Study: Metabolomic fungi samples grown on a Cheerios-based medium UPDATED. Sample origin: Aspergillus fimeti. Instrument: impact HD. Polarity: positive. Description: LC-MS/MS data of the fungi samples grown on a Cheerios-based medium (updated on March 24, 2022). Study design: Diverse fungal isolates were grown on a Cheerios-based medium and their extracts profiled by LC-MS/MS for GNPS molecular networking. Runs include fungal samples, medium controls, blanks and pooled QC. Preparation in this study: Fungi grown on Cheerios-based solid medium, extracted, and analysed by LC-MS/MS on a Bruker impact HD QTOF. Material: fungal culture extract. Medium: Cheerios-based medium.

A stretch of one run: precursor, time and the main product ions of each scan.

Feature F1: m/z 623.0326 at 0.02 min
```text
351.9623 = 85
393.9703 = 137
413.9753 = 133
415.9730 = 120
455.9882 = 104
475.9893 = 162
477.9851 = 281
540.0054 = 841
558.0149 = 261
623.0322 = 1000
```

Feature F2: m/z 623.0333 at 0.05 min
```text
393.9707 = 133
413.9782 = 131
415.9748 = 125
455.9864 = 166
475.9894 = 166
477.9896 = 288
540.0049 = 762
541.0076 = 96
558.0150 = 283
623.0319 = 1000
```

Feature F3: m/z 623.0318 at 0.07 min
```text
331.9502 = 102
351.9587 = 118
393.9702 = 156
413.9788 = 153
455.9865 = 151
475.9923 = 185
477.9872 = 263
540.0061 = 819
558.0197 = 280
623.0309 = 1000
```

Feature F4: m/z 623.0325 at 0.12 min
```text
289.9429 = 86
393.9671 = 143
413.9820 = 79
455.9892 = 133
475.9940 = 155
477.9878 = 332
540.0069 = 842
541.0056 = 79
558.0148 = 252
623.0337 = 1000
```

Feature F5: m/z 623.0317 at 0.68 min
```text
393.9686 = 159
413.9803 = 96
415.9720 = 98
455.9866 = 166
475.9994 = 121
477.9878 = 304
540.0068 = 903
541.0081 = 106
558.0164 = 254
623.0312 = 1000
```

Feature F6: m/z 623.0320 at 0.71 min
```text
393.9680 = 160
413.9774 = 126
415.9778 = 133
455.9918 = 143
475.9884 = 135
477.9878 = 309
540.0065 = 861
541.0096 = 146
558.0168 = 324
623.0338 = 1000
```

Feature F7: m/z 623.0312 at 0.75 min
```text
331.9519 = 129
393.9707 = 226
413.9782 = 123
455.9856 = 128
475.9919 = 217
477.9908 = 306
540.0071 = 796
541.0088 = 144
558.0135 = 277
623.0334 = 1000
```

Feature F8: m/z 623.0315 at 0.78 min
```text
331.9504 = 70
393.9699 = 200
415.9716 = 102
455.9888 = 140
475.9920 = 163
477.9884 = 252
540.0071 = 774
541.0134 = 96
558.0153 = 233
623.0308 = 1000
```

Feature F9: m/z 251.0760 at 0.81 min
```text
81.0711 = 75
109.0282 = 232
137.0592 = 1000
149.0273 = 53
185.0490 = 68
192.0538 = 53
193.0166 = 252
211.0275 = 361
229.0376 = 501
247.0482 = 260
```

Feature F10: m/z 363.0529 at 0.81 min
```text
137.0593 = 261
138.9845 = 111
168.9934 = 99
180.9927 = 160
199.0037 = 127
208.9890 = 685
209.0787 = 109
209.9931 = 123
227.0001 = 1000
245.0095 = 151
```

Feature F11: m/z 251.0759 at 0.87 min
```text
109.0277 = 364
137.0591 = 1000
139.0711 = 60
183.0343 = 77
192.0584 = 61
193.0169 = 262
211.0262 = 623
212.0304 = 58
229.0382 = 510
247.0491 = 275
```

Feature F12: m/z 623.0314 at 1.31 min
```text
393.9722 = 221
413.9752 = 102
415.9720 = 126
455.9905 = 187
475.9956 = 132
477.9859 = 215
540.0061 = 890
541.0065 = 107
558.0172 = 187
623.0314 = 1000
```

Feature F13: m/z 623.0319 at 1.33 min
```text
331.9542 = 71
393.9721 = 186
415.9724 = 123
455.9887 = 129
475.9960 = 172
477.9895 = 228
540.0065 = 725
541.0084 = 92
558.0143 = 218
623.0298 = 1000
```

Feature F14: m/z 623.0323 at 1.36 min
```text
331.9514 = 101
393.9704 = 181
413.9777 = 107
415.9699 = 129
455.9874 = 161
475.9947 = 111
477.9876 = 298
540.0042 = 831
558.0170 = 188
623.0312 = 1000
```

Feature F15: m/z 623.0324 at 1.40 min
```text
331.9545 = 96
393.9712 = 175
413.9780 = 105
415.9701 = 96
455.9868 = 105
475.9955 = 147
477.9870 = 285
540.0054 = 805
558.0153 = 296
623.0324 = 1000
```

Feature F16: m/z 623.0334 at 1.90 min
```text
393.9731 = 167
413.9782 = 107
415.9737 = 98
455.9872 = 140
475.9946 = 180
477.9917 = 368
540.0071 = 836
541.0087 = 86
558.0177 = 240
623.0333 = 1000
```

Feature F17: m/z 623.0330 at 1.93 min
```text
331.9526 = 100
393.9684 = 151
413.9755 = 161
415.9722 = 138
455.9876 = 137
475.9933 = 152
477.9913 = 371
540.0049 = 885
558.0171 = 285
623.0327 = 1000
```

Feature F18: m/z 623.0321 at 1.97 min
```text
393.9710 = 205
413.9792 = 134
415.9741 = 135
455.9874 = 164
475.9942 = 132
477.9899 = 388
540.0080 = 738
541.0067 = 100
558.0135 = 288
623.0335 = 1000
```

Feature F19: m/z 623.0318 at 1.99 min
```text
393.9715 = 197
413.9742 = 90
415.9701 = 144
455.9874 = 137
475.9952 = 119
477.9893 = 291
540.0075 = 859
541.0051 = 84
558.0173 = 286
623.0319 = 1000
```

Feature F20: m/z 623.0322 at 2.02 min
```text
393.9695 = 124
413.9766 = 97
415.9660 = 87
455.9878 = 134
475.9944 = 193
477.9869 = 259
540.0045 = 707
541.0096 = 105
558.0145 = 236
623.0322 = 1000
```

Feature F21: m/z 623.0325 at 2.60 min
```text
331.9552 = 134
393.9710 = 120
413.9779 = 127
415.9743 = 110
455.9879 = 157
475.9934 = 127
477.9884 = 289
540.0038 = 716
558.0159 = 310
623.0319 = 1000
```

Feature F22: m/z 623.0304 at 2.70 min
```text
331.9552 = 145
393.9707 = 149
455.9884 = 194
457.9829 = 98
475.9922 = 142
477.9888 = 277
540.0063 = 885
541.0082 = 121
558.0156 = 210
623.0312 = 1000
```

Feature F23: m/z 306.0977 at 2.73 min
```text
130.0638 = 70
138.0542 = 464
177.0551 = 91
187.0391 = 48
205.0491 = 1000
206.0533 = 114
```

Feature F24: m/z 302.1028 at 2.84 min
```text
92.0489 = 73
136.0385 = 596
137.0421 = 101
148.0389 = 1000
165.0879 = 474
166.0534 = 59
176.0330 = 292
177.0375 = 58
194.0453 = 167
195.1001 = 126
```

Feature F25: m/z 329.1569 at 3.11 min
```text
123.0439 = 489
137.0229 = 306
161.0231 = 250
163.0383 = 308
237.0540 = 681
255.0653 = 1000
265.0500 = 544
283.0599 = 203
293.0443 = 217
311.0551 = 252
```

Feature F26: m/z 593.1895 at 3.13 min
```text
260.0889 = 62
268.0970 = 258
308.0893 = 1000
309.0938 = 219
329.0668 = 68
```

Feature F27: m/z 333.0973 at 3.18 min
```text
153.0541 = 54
181.0490 = 591
182.0527 = 64
247.0604 = 81
249.0393 = 1000
250.0428 = 119
267.0506 = 831
268.0536 = 106
333.0973 = 76
```

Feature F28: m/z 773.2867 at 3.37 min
```text
203.1429 = 144
221.1528 = 98
231.1380 = 321
249.1483 = 903
250.1519 = 173
351.1254 = 120
369.1365 = 866
370.1394 = 167
387.1474 = 1000
388.1514 = 190
```

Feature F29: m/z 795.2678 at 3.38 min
```text
160.9864 = 62
271.1302 = 419
272.1332 = 70
409.1284 = 1000
410.1319 = 186
411.1343 = 52
```

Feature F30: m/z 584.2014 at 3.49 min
```text
196.0597 = 154
262.1073 = 1000
263.1125 = 147
282.1128 = 386
283.1159 = 144
290.1025 = 76
322.1062 = 99
373.1765 = 61
435.1409 = 48
437.1479 = 47
```

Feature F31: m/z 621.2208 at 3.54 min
```text
297.0749 = 141
331.9550 = 139
393.9709 = 148
413.9791 = 127
415.9755 = 136
475.9919 = 259
477.9894 = 356
540.0073 = 1000
541.0081 = 112
558.0196 = 278
```

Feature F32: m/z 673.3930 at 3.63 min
```text
99.0556 = 41
130.0648 = 208
230.0556 = 1000
231.0589 = 201
359.1154 = 352
360.1172 = 109
```

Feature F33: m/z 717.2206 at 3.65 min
```text
130.0646 = 182
230.0559 = 1000
231.0591 = 136
359.1143 = 448
360.1171 = 102
```

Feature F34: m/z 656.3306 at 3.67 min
```text
148.0586 = 46
230.0575 = 44
261.1355 = 107
316.2262 = 85
334.2377 = 1000
335.2400 = 187
372.2130 = 51
620.3558 = 110
621.3525 = 41
656.3320 = 293
```

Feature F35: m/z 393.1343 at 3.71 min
```text
177.0881 = 1000
178.0900 = 75
207.0992 = 257
271.1310 = 156
347.1297 = 61
393.1352 = 688
```

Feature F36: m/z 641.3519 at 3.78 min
```text
202.0867 = 47
209.0771 = 37
230.1152 = 29
267.1212 = 38
289.1400 = 29
309.1203 = 26
393.1367 = 29
478.2554 = 248
479.2619 = 90
641.3519 = 1000
```

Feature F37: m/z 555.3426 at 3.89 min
```text
185.1068 = 470
201.1015 = 213
213.1015 = 1000
214.1051 = 162
259.1690 = 80
262.1075 = 191
264.1227 = 331
301.2168 = 194
519.3240 = 99
537.3335 = 131
```

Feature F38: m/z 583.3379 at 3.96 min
```text
123.0414 = 71
171.0910 = 295
187.0881 = 80
199.0869 = 1000
200.0893 = 157
209.0816 = 68
262.1106 = 81
264.1222 = 118
267.1235 = 107
301.2133 = 73
```

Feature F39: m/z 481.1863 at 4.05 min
```text
189.0181 = 262
217.0866 = 202
229.0850 = 151
337.0699 = 290
349.0726 = 149
391.1176 = 374
409.1287 = 1000
410.1305 = 302
463.1760 = 434
481.1878 = 492
```

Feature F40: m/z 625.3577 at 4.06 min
```text
393.9730 = 49
475.9903 = 38
477.9883 = 56
540.0087 = 101
622.0304 = 934
623.0325 = 232
623.3401 = 104
625.3570 = 1000
```

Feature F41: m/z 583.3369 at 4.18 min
```text
171.0924 = 517
199.0870 = 1000
199.1434 = 190
209.0761 = 183
270.1849 = 505
288.1962 = 377
341.2215 = 240
369.2195 = 236
387.2309 = 179
468.2896 = 185
```

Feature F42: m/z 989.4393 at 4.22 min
```text
466.2230 = 42
488.2040 = 1000
489.2073 = 273
506.2144 = 235
507.2183 = 53
```

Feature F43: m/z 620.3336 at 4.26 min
```text
171.0911 = 333
199.0864 = 1000
200.0900 = 148
256.1076 = 121
485.2784 = 45
```

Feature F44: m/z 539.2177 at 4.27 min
```text
173.1076 = 69
185.1070 = 435
186.1099 = 71
201.1022 = 219
213.1018 = 1000
214.1056 = 151
301.2159 = 56
371.1018 = 98
519.3226 = 206
520.3248 = 65
```

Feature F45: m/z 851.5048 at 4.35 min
```text
171.0913 = 69
187.0865 = 289
199.0864 = 1000
200.0895 = 148
283.2052 = 150
469.2849 = 147
487.2961 = 900
488.2985 = 281
505.3065 = 459
506.3095 = 155
```

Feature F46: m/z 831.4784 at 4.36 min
```text
187.0866 = 280
199.0864 = 1000
200.0898 = 168
283.2057 = 138
369.1894 = 97
469.2850 = 162
487.2957 = 764
488.2988 = 250
505.3073 = 349
506.3097 = 116
```

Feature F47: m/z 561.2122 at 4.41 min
```text
171.0915 = 364
187.0861 = 70
199.0864 = 1000
203.1422 = 66
243.1746 = 87
301.2166 = 89
313.0714 = 770
314.0749 = 159
487.2978 = 54
547.3178 = 58
```

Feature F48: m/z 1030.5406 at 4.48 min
```text
199.0862 = 262
292.0965 = 557
293.1000 = 107
400.1906 = 115
416.1858 = 256
448.2120 = 1000
449.2157 = 328
450.2270 = 625
451.2306 = 170
563.3117 = 118
```

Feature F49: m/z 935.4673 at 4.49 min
```text
199.0861 = 1000
200.0880 = 104
299.2001 = 121
387.2184 = 114
450.2256 = 235
485.2802 = 184
545.3007 = 318
546.3038 = 104
563.3123 = 481
564.3127 = 139
```

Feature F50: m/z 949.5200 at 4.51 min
```text
199.0870 = 439
211.0861 = 445
413.1118 = 116
450.2281 = 162
481.1747 = 172
481.2852 = 234
499.2960 = 1000
500.2990 = 316
517.3050 = 447
518.3068 = 167
```

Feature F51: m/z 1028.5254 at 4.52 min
```text
199.0867 = 416
211.0857 = 369
283.2056 = 103
450.2279 = 317
451.2312 = 101
481.2828 = 149
499.2957 = 1000
500.2991 = 267
517.3061 = 582
518.3121 = 107
```

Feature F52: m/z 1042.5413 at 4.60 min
```text
211.0865 = 256
292.0960 = 457
301.2169 = 112
416.1861 = 215
448.2118 = 1000
449.2150 = 304
499.2950 = 184
517.3083 = 173
559.3173 = 106
577.3291 = 107
```

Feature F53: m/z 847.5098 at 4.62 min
```text
201.1019 = 332
211.0868 = 494
213.1024 = 1000
299.2005 = 143
483.2995 = 155
497.2787 = 158
501.3112 = 792
502.3138 = 231
519.3206 = 300
557.3031 = 150
```

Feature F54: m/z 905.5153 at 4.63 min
```text
199.0857 = 161
211.0863 = 1000
217.1585 = 415
299.2006 = 364
332.2220 = 891
333.2251 = 174
497.2789 = 382
515.2900 = 381
557.3015 = 380
575.3119 = 248
```

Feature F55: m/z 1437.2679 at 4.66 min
```text
211.0856 = 112
299.1967 = 61
497.2811 = 116
515.2905 = 306
516.2948 = 112
557.3004 = 193
558.3040 = 74
575.3121 = 1000
576.3145 = 400
577.3237 = 57
```

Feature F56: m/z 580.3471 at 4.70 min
```text
185.1070 = 454
186.1097 = 73
201.1017 = 72
213.1021 = 1000
214.1051 = 155
243.1749 = 67
301.2171 = 70
501.3122 = 42
```

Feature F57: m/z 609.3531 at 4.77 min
```text
183.0917 = 83
199.0866 = 290
199.1464 = 79
211.0864 = 1000
212.0890 = 151
241.1587 = 74
315.2320 = 362
487.2963 = 84
513.3122 = 82
531.3212 = 90
```

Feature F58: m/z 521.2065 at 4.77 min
```text
124.9982 = 82
158.0596 = 78
170.0598 = 61
170.0964 = 72
184.0730 = 1000
184.1118 = 276
212.1069 = 206
387.0958 = 151
423.1340 = 70
455.1595 = 76
```

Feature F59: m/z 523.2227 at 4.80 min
```text
158.0598 = 83
170.0600 = 65
170.0964 = 239
184.1118 = 1000
185.1147 = 167
212.1067 = 802
213.1098 = 122
214.0500 = 67
242.0453 = 128
270.0394 = 73
```

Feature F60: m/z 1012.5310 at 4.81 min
```text
227.1178 = 193
292.0955 = 144
416.1855 = 334
417.1944 = 112
430.2013 = 159
439.1646 = 136
448.2118 = 1000
449.2157 = 357
515.3253 = 182
533.3387 = 138
```

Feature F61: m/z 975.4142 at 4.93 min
```text
199.0877 = 210
211.0858 = 1000
283.2045 = 402
479.2082 = 292
481.2858 = 579
482.2894 = 266
499.2959 = 216
541.3038 = 660
542.3139 = 251
559.3174 = 544
```

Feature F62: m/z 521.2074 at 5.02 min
```text
158.0609 = 149
182.0573 = 163
184.0738 = 1000
210.0552 = 217
339.1107 = 194
367.1063 = 297
407.1395 = 223
423.1342 = 254
435.1351 = 336
453.1439 = 165
```

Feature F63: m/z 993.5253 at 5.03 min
```text
211.0869 = 240
213.1019 = 1000
365.1372 = 160
377.1413 = 189
433.2007 = 243
483.3015 = 337
501.3107 = 170
543.3234 = 335
561.3331 = 419
562.3343 = 150
```

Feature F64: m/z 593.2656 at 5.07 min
```text
366.1004 = 967
367.1076 = 1000
379.1087 = 728
385.1192 = 398
397.1188 = 602
408.1121 = 695
409.1145 = 360
423.1705 = 484
435.1710 = 865
440.1732 = 461
```

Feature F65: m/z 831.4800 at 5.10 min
```text
274.1812 = 45
292.1912 = 1000
293.1944 = 193
447.2289 = 495
448.2318 = 160
813.4658 = 71
814.4741 = 41
831.4824 = 130
```

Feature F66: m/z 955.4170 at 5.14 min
```text
371.1030 = 324
372.1054 = 84
383.1024 = 290
438.1551 = 141
439.1644 = 487
440.1686 = 135
451.1656 = 279
452.1685 = 91
507.2285 = 1000
508.2323 = 321
```

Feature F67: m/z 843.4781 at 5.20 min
```text
199.0880 = 75
304.1894 = 78
306.2053 = 81
459.2272 = 1000
460.2311 = 306
461.2411 = 124
765.4427 = 89
825.4652 = 238
826.4724 = 101
843.4781 = 284
```

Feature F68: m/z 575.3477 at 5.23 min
```text
199.1225 = 453
200.1259 = 63
215.1171 = 89
227.1176 = 1000
228.1208 = 143
255.1738 = 48
283.2059 = 72
461.1430 = 50
497.3160 = 62
557.3376 = 46
```

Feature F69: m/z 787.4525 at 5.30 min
```text
292.1920 = 217
306.2070 = 1000
307.2090 = 239
447.2259 = 74
461.1958 = 60
461.2431 = 110
757.2643 = 88
767.4648 = 59
785.4725 = 212
787.4639 = 58
```

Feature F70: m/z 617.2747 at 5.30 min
```text
137.0578 = 267
193.0850 = 224
197.0789 = 369
295.1534 = 212
313.1646 = 243
436.1886 = 232
437.1935 = 214
479.2069 = 360
540.0050 = 675
615.2479 = 1000
```

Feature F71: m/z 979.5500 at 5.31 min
```text
334.1766 = 1000
335.1802 = 199
346.1758 = 529
360.1919 = 448
397.2451 = 188
445.2455 = 872
446.2488 = 231
516.2837 = 231
542.2981 = 321
638.3879 = 383
```

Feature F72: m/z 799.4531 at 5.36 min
```text
232.1683 = 42
278.1756 = 133
279.1791 = 40
433.2128 = 1000
434.2165 = 305
435.2169 = 43
779.4276 = 154
780.4286 = 96
797.4382 = 187
799.4445 = 53
```

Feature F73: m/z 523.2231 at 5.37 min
```text
123.0809 = 54
271.1301 = 115
521.2880 = 1000
```

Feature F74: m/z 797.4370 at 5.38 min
```text
232.1693 = 42
278.1745 = 106
433.2120 = 1000
434.2152 = 283
435.2183 = 43
779.4261 = 135
780.4327 = 71
797.4355 = 151
```

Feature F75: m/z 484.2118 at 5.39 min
```text
231.0277 = 100
292.0960 = 99
304.0961 = 210
320.0917 = 462
330.0773 = 105
332.0913 = 209
347.0791 = 157
348.0860 = 1000
349.0906 = 283
360.0867 = 172
```

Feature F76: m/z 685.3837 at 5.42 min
```text
164.1063 = 94
291.1492 = 190
299.2002 = 52
307.1448 = 187
308.1477 = 41
319.1441 = 1000
320.1476 = 235
605.3389 = 52
665.3584 = 67
683.4346 = 48
```

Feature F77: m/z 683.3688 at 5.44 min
```text
164.1067 = 112
291.1488 = 206
299.1997 = 68
307.1443 = 168
319.1441 = 1000
320.1470 = 218
605.3405 = 48
665.3589 = 42
```

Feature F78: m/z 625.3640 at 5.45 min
```text
164.1068 = 322
291.1496 = 224
307.1444 = 102
319.1450 = 1000
320.1476 = 203
607.3562 = 82
608.3560 = 49
622.0303 = 392
623.0306 = 74
```

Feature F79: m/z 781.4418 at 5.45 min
```text
286.1801 = 113
304.1923 = 172
332.1859 = 83
447.2295 = 120
459.2277 = 1000
460.2314 = 371
763.4302 = 337
764.4324 = 185
779.4233 = 87
781.4444 = 684
```

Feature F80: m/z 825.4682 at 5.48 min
```text
286.1809 = 74
304.1916 = 110
447.2283 = 54
459.2285 = 1000
460.2319 = 308
461.2346 = 54
807.4581 = 254
808.4612 = 128
823.4550 = 76
825.4687 = 604
```

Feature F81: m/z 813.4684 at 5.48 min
```text
292.1909 = 1000
293.1943 = 183
447.2281 = 393
448.2317 = 118
795.4580 = 86
796.4608 = 42
813.4692 = 172
```

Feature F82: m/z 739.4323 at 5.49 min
```text
232.1694 = 45
278.1747 = 139
433.2119 = 1000
434.2162 = 274
435.2195 = 50
721.4170 = 174
722.4278 = 102
737.5029 = 44
739.4330 = 225
```

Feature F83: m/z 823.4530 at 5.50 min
```text
286.1801 = 73
304.1909 = 113
447.2266 = 62
459.2281 = 1000
460.2314 = 306
461.2339 = 49
745.4203 = 49
805.4418 = 290
806.4458 = 157
823.4530 = 635
```

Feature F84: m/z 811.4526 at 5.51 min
```text
292.1909 = 1000
293.1942 = 183
447.2280 = 339
448.2311 = 98
793.4422 = 98
794.4455 = 53
811.4533 = 201
```

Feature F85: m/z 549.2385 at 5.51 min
```text
327.1128 = 154
342.1001 = 87
343.1075 = 124
355.1073 = 169
370.0953 = 158
371.1033 = 1000
372.1058 = 217
383.1020 = 309
438.1570 = 97
439.1656 = 321
```

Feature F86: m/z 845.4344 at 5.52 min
```text
137.0562 = 51
195.0977 = 57
197.0789 = 48
271.1318 = 151
326.1705 = 48
537.2706 = 134
538.2742 = 50
597.2938 = 264
598.2936 = 178
845.4337 = 1000
```

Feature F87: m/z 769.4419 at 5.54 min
```text
274.1802 = 64
292.1909 = 1000
293.1933 = 194
447.2287 = 324
448.2299 = 118
459.2278 = 133
460.2299 = 48
751.4340 = 93
767.4633 = 110
769.4446 = 247
```

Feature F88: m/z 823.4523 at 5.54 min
```text
123.0408 = 119
181.0831 = 143
211.0858 = 189
304.1894 = 148
306.2056 = 310
459.2281 = 1000
460.2285 = 263
527.1934 = 141
805.4400 = 307
823.4536 = 573
```

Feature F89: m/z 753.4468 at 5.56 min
```text
246.1849 = 46
274.1793 = 46
292.1906 = 1000
293.1939 = 174
447.2277 = 336
448.2321 = 99
735.4353 = 71
736.4404 = 42
753.4485 = 181
```

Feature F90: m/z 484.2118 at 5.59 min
```text
175.0383 = 77
231.0275 = 79
246.0916 = 76
292.0956 = 100
302.0820 = 72
320.0917 = 451
321.0952 = 109
330.0770 = 133
348.0870 = 1000
349.0902 = 231
```

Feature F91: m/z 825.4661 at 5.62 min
```text
304.1902 = 127
306.2069 = 332
459.2267 = 1000
460.2333 = 267
461.2403 = 134
467.3725 = 279
805.4368 = 233
806.4474 = 165
823.4532 = 378
825.4666 = 142
```

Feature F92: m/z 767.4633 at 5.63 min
```text
306.2061 = 1000
307.2098 = 211
461.2429 = 160
462.2482 = 53
767.4626 = 136
```

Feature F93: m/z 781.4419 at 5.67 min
```text
227.1175 = 97
278.1753 = 132
381.1896 = 81
425.2155 = 172
433.2119 = 1000
434.2158 = 294
435.2170 = 54
763.4323 = 131
764.4346 = 63
781.4409 = 112
```

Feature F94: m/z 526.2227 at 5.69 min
```text
231.0283 = 50
320.0915 = 270
321.0974 = 64
330.0759 = 77
348.0865 = 1000
349.0911 = 222
350.0951 = 45
416.1508 = 62
```

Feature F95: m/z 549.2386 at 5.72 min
```text
343.1074 = 127
371.1025 = 1000
372.1062 = 226
383.1023 = 81
439.1659 = 55
```

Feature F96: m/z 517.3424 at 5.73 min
```text
149.1325 = 42
187.1223 = 110
199.1228 = 603
200.1267 = 77
215.1178 = 303
227.1183 = 1000
228.1213 = 156
285.2218 = 45
499.3295 = 121
500.3357 = 65
```

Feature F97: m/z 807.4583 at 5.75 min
```text
286.1801 = 73
304.1906 = 127
447.2278 = 63
459.2278 = 1000
460.2310 = 304
461.2343 = 49
729.4263 = 47
789.4477 = 299
790.4510 = 168
807.4583 = 725
```

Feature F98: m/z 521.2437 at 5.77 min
```text
314.1049 = 98
342.0998 = 526
343.1029 = 117
357.1233 = 662
358.1258 = 178
370.0946 = 327
385.1183 = 1000
386.1223 = 282
397.1189 = 84
453.1806 = 118
```

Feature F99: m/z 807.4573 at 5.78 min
```text
286.1803 = 63
304.1910 = 93
447.2270 = 50
459.2274 = 1000
460.2308 = 288
461.2354 = 46
729.4276 = 43
789.4459 = 236
790.4503 = 117
807.4582 = 466
```

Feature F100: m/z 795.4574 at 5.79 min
```text
292.1908 = 1000
293.1942 = 188
447.2281 = 381
448.2311 = 112
777.4475 = 98
778.4514 = 55
795.4584 = 221
```
